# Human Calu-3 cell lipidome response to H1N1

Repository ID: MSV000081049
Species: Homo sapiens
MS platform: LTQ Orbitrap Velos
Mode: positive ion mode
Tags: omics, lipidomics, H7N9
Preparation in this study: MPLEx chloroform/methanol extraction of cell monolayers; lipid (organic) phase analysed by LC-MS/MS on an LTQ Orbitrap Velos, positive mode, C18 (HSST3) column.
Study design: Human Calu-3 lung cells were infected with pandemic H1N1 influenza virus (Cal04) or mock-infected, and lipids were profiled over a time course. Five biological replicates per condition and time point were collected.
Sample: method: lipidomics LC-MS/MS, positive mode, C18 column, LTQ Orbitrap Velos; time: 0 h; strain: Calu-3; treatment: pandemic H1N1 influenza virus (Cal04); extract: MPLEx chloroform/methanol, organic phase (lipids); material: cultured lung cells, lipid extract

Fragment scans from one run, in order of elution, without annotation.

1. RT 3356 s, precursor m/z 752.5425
strong (>30%): 362.2715 387.2840 388.2871 389.2904
medium (5-30%): 91.0531 93.0687 95.0844 105.0685 119.0839 121.0996 129.0528 133.0993 266.2798 267.2833 292.2957 293.2989 361.2692 363.2753 364.2564 365.2595 390.2722 391.2744

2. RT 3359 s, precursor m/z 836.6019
strong (>30%): 184.0222
medium (5-30%): 504.5862 526.1743 653.8741 749.6711
weak (<5%): 186.1764

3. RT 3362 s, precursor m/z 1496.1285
strong (>30%): 734.7103 735.7437 760.6433 761.6474 762.6155
medium (5-30%): 736.6499 748.6085 749.7814 750.6417 763.5798 774.6891 775.7505 776.4500 846.4054 918.8248 938.7526 944.6841
weak (<5%): 436.9427 832.8042 1232.6312

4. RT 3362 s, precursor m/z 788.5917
strong (>30%): 184.0394 185.0840
medium (5-30%): 186.1886 369.1834 523.3383 729.3179 745.4788
weak (<5%): 262.0594 447.4369 479.2404 506.2706 548.2971 647.4216 730.1219 769.6422

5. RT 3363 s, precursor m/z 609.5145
strong (>30%): 279.3033 591.6796
medium (5-30%): 144.9928 227.1604 269.2564 277.3030 285.2024 305.2602 313.1264 371.4214 423.6558 445.5196 469.3909 473.7182 517.5733 520.5371 555.6746 591.0523
weak (<5%): 143.0732 185.1583 535.5739 539.5229

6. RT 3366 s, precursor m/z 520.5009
strong (>30%): 264.2650
medium (5-30%): 252.2654 282.2753

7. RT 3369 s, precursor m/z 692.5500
strong (>30%): 184.1655 692.5425
medium (5-30%): 328.2067 555.4077

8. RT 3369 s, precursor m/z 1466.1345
strong (>30%): 706.6575 760.6202 943.8147
medium (5-30%): 478.3739 703.9171 704.6500 705.6870 718.9417 720.8035 730.7220 745.5972 746.6930 761.7336 774.6381 791.5458 887.5651 888.5934 917.7710 1407.0918
weak (<5%): 762.6675 789.6599 845.7650

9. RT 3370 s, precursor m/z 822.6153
strong (>30%): 184.0904 639.5775 763.6742
medium (5-30%): 185.0886 502.5251 510.4668 566.4850 640.6151 764.3865
weak (<5%): 186.0747 427.2807

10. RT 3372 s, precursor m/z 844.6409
strong (>30%): 785.6207
medium (5-30%): 464.4357 746.4229
weak (<5%): 184.0954 465.2936 519.2272 520.5511

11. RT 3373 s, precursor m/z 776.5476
strong (>30%): 184.0705
medium (5-30%): 91.0530 93.0687 95.0844 105.0686 107.0842 109.0995 117.0685 119.0839 121.0995 124.9982 131.0838 133.0990 145.0990 185.0740 198.0856 292.2955 387.2840 390.2721
weak (<5%): 147.1147 159.1144 310.3055

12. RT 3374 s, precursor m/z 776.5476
strong (>30%): 390.2874
medium (5-30%): 184.0971 198.1329 199.2042 200.0140 387.4461 635.9031 757.4524 758.6605 771.6180
weak (<5%): 391.1901 492.5630 591.6108

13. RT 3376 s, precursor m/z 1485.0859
strong (>30%): 718.6356 768.7007
medium (5-30%): 692.6507 716.5436 732.8869 742.5969 744.4287 761.6350 770.7737 782.6877 784.7057 794.6484 795.2993 854.0679 875.4608 951.4802 1427.2675
weak (<5%): 388.1107 502.3693 693.6152 720.6407 760.6858

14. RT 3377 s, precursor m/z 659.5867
strong (>30%): 95.0844 109.0998
medium (5-30%): 91.0531 93.0688 97.1000 99.0792 107.0843 111.1155 121.0996 123.1152 125.0944 133.0995 135.1150 137.1306 147.1147 149.1302 161.1303 659.5881
weak (<5%): 105.0686 119.0840 175.1455 205.1920

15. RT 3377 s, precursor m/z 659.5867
strong (>30%): 301.2606 375.4473
medium (5-30%): 149.0880 163.1426 175.0005 189.1549 205.1267 217.2598 233.2323 247.2409 249.1469 257.1514 261.1595 263.2853 273.2922 277.1495 293.2836 307.2771 349.2885 585.6429 641.8368 655.4188

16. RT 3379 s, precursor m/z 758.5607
strong (>30%): 292.3042
medium (5-30%): 184.0538 390.6747 446.2616 446.9354 596.1946 600.5488 634.6601 715.6801
weak (<5%): 198.0305 605.7629

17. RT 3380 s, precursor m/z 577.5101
strong (>30%): 95.0843 97.0999 109.0998 577.5106
medium (5-30%): 93.0687 107.0842 111.1153 121.0995 123.1152 135.1149 137.1306 149.1303 151.1460 163.1458 165.1614 239.2334 247.2383 265.2488
weak (<5%): 111.0789 125.1306 153.1251 221.2231

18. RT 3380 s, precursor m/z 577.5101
strong (>30%): 265.2690 577.5048
medium (5-30%): 135.0719 165.1975 221.2050 239.0728 247.1266 321.2222 571.2407
weak (<5%): 123.1014 145.0904 151.1091 236.9435 240.1826 263.2761 266.1414 267.2668 303.2996 475.5269 485.3423

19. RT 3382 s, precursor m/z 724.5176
strong (>30%): 361.2690 364.2563
medium (5-30%): 93.0687 95.0843 105.0686 107.0842 109.0998 117.0684 119.0840 121.0996 129.0529 131.0838 133.0993 135.1149 145.0993 146.9797 147.1148 157.0990 171.1144 203.1764 266.2804 269.2227

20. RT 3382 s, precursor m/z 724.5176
strong (>30%): 600.6118
medium (5-30%): 361.4308 363.8753 578.6291 599.6403 601.4360 626.6840 706.5597
weak (<5%): 681.7231

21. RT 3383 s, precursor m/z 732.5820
strong (>30%): 608.5926 609.6133
medium (5-30%): 184.0432 586.7831 587.6429 607.5747
weak (<5%): 292.3139 495.3864

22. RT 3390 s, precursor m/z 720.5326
strong (>30%): 184.1350 185.0504 293.2098 482.4111 577.0272 579.5590 703.5499

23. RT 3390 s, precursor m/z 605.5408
strong (>30%): 95.0843 97.0999 109.0997 121.0995 123.1152 135.1149 605.5413
medium (5-30%): 93.0686 107.0841 111.1154 125.1306 137.1306 149.1303 151.1460 153.1252 163.1457 165.1615 247.2382 265.2487 267.2643 493.2423 549.3046

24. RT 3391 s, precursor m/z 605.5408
strong (>30%): 265.2128 605.5433
medium (5-30%): 267.3207 321.3435 531.5896 549.3391
weak (<5%): 135.0641 149.1890 151.0630 153.1597 163.0990 165.1309 247.1122 249.2219 266.2432 285.2666 303.2562 322.3737 323.2723 341.3660 530.5613 550.3896

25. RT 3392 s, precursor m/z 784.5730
strong (>30%): 184.0706
medium (5-30%): 146.9796 579.5221 600.4949 601.4964 725.4890 784.5695
weak (<5%): 164.0060 390.1868 741.4753

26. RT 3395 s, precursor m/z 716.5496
strong (>30%): 184.0412 452.2441
medium (5-30%): 247.2347 476.3650

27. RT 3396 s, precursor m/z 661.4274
strong (>30%): 605.3663
medium (5-30%): 549.3815
weak (<5%): 249.0762 251.3000 265.2921 493.3134 606.4105 654.9792

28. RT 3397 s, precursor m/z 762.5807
strong (>30%): 184.0707
medium (5-30%): 185.0742 186.0750
weak (<5%): 124.9982

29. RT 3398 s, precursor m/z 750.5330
strong (>30%): 184.0706 361.2690 387.2843 390.2717
medium (5-30%): 91.0531 93.0687 95.0844 105.0686 107.0841 109.0997 119.0840 121.0996 129.0529 131.0838 133.0993 146.9797 147.1148 185.0742 203.1764 266.2802 292.2957 364.2561

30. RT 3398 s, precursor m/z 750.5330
strong (>30%): 364.2559 390.3046
medium (5-30%): 361.2839 387.3100 626.6533 732.5726
weak (<5%): 184.0362 392.2610 609.5221
